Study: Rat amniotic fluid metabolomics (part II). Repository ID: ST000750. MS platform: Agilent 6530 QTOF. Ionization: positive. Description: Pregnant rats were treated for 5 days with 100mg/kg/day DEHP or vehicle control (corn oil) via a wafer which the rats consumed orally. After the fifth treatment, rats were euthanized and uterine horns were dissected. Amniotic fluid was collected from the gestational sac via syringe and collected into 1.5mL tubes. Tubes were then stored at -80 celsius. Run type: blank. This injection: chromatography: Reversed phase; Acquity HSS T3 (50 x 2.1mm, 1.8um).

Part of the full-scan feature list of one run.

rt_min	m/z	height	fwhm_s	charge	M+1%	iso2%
10.93	357.128	1.1e4	4	1	25	8
10.94	554.262	6.0e3	4	1	28	-
10.95	310.203	1.0e4	5	1	23	6
11.02	325.172	9.9e3	5	1	22	6
11.04	264.680	7.6e3	5	2	34	-
11.06	167.081	3.7e3	5	-	-	-
11.07	569.804	1.2e4	5	2	69	-
11.08	601.267	4.0e3	7	1	40	-
11.10	227.126	4.8e3	8	1	17	-
11.10	195.101	4.7e3	6	-	-	-
11.14	637.310	1.0e4	5	2	57	-
11.14	637.060	8.3e3	4	2	106	-
11.16	163.039	8.9e3	5	-	-	-
11.19	346.122	5.1e3	5	1	26	9
11.21	310.202	1.3e4	6	1	23	7
11.22	318.166	1.5e4	4	2	29	-
11.22	349.151	3.8e3	4	-	-	-
11.22	315.156	3.8e3	4	-	-	-
11.23	613.341	1.7e4	4	1	33	9
11.23	591.358	4.2e3	5	1	35	-
11.26	300.218	5.8e3	9	1	22	-
11.34	229.141	4.4e3	4	-	-	-
11.36	416.316	5.0e3	5	1	27	-
11.39	486.140	4.1e3	6	1	27	7
11.39	310.202	7.1e3	6	1	24	-
11.40	521.768	1.1e4	5	2	77	-
11.40	695.354	5.5e3	6	3	128	-
11.41	522.016	1.2e4	5	2	34	-
11.51	728.702	4.1e3	5	3	123	-
11.52	547.029	1.7e4	5	2	35	-
11.52	546.778	1.4e4	6	2	84	-
11.53	184.991	5.3e3	96	-	-	-
11.54	310.203	6.6e3	6	-	-	-
11.56	590.543	4.2e3	6	2	41	-
11.57	568.786	5.5e3	6	2	36	-
11.58	568.789	5.2e3	6	2	38	-
11.58	568.536	3.9e3	6	2	94	-
11.59	333.146	1.3e4	5	1	19	-
11.62	635.173	5.5e3	6	-	-	-
11.62	635.317	4.2e3	5	-	-	-
11.62	888.845	3.8e3	6	-	-	-
11.63	740.536	6.0e3	6	3	110	-
11.64	740.701	7.4e3	6	-	-	-
11.64	635.029	6.5e3	6	-	-	-
11.64	741.035	4.8e3	6	-	-	-
11.64	634.890	4.8e3	6	1	15	-
11.64	888.644	4.5e3	6	-	-	-
11.67	212.069	3.9e3	6	-	-	-
11.69	213.067	6.3e3	5	-	-	-
11.70	340.178	1.0e4	4	2	29	-
11.70	657.367	5.8e3	4	1	34	-
11.73	690.148	5.4e3	6	-	-	-
11.73	245.071	4.3e3	5	1	17	-
11.74	689.951	4.9e3	6	-	-	-
11.75	584.890	7.2e3	6	1	20	-
11.75	487.410	4.2e3	4	3	62	-
11.76	720.876	2.6e4	6	1	47	-
11.76	577.700	1.5e4	5	-	-	-
11.76	585.090	4.5e3	6	1	28	-
11.76	481.085	4.2e3	7	3	61	-
11.77	584.690	8.0e3	5	-	-	-
11.77	581.498	4.6e3	6	-	-	-
11.77	730.612	4.6e3	5	2	65	-
11.77	581.696	4.4e3	6	-	-	-
11.78	481.249	4.3e3	5	-	-	-
11.78	584.491	4.3e3	7	1	29	-
11.84	211.098	1.1e4	5	1	20	-
11.84	310.202	2.7e4	5	1	19	-
11.86	370.495	5.9e3	5	3	49	-
11.87	539.270	2.0e4	5	2	65	-
11.87	547.253	1.6e4	4	2	61	-
11.92	143.996	5.3e3	98	-	-	-
12.00	643.320	1.1e4	5	3	98	-
12.01	333.145	1.1e4	5	1	21	-
12.06	698.785	7.2e3	5	2	75	-
12.08	296.073	1.7e4	5	1	18	8
12.08	167.083	4.0e3	5	-	-	-
12.09	322.181	1.2e4	5	1	27	-
12.12	646.833	3.9e3	6	2	42	-
12.13	728.359	6.3e3	5	3	119	-
12.14	686.551	2.6e4	6	1	46	-
12.14	572.293	1.6e4	6	-	-	-
12.14	308.165	8.1e3	4	1	24	-
12.14	857.940	8.0e3	5	1	81	-
12.14	694.341	6.8e3	7	1	28	-
12.14	694.541	6.6e3	6	-	-	-
12.14	362.192	6.1e3	5	2	34	-
12.14	694.741	4.8e3	7	-	-	-
12.15	687.350	2.3e4	6	-	-	-
12.15	858.189	1.6e4	5	2	76	-
12.15	858.440	1.5e4	6	1	14	-
12.15	572.959	1.3e4	6	-	-	-
12.15	578.951	5.3e3	6	1	20	-
12.17	355.128	6.2e3	7	1	31	-
12.17	578.785	4.3e3	6	3	91	-
12.19	301.119	6.9e3	6	1	19	-
12.19	686.176	3.9e3	4	-	-	-
12.19	823.216	7.1e3	6	-	-	-
12.19	823.015	4.7e3	7	1	28	-
12.20	823.415	5.4e3	7	-	-	-
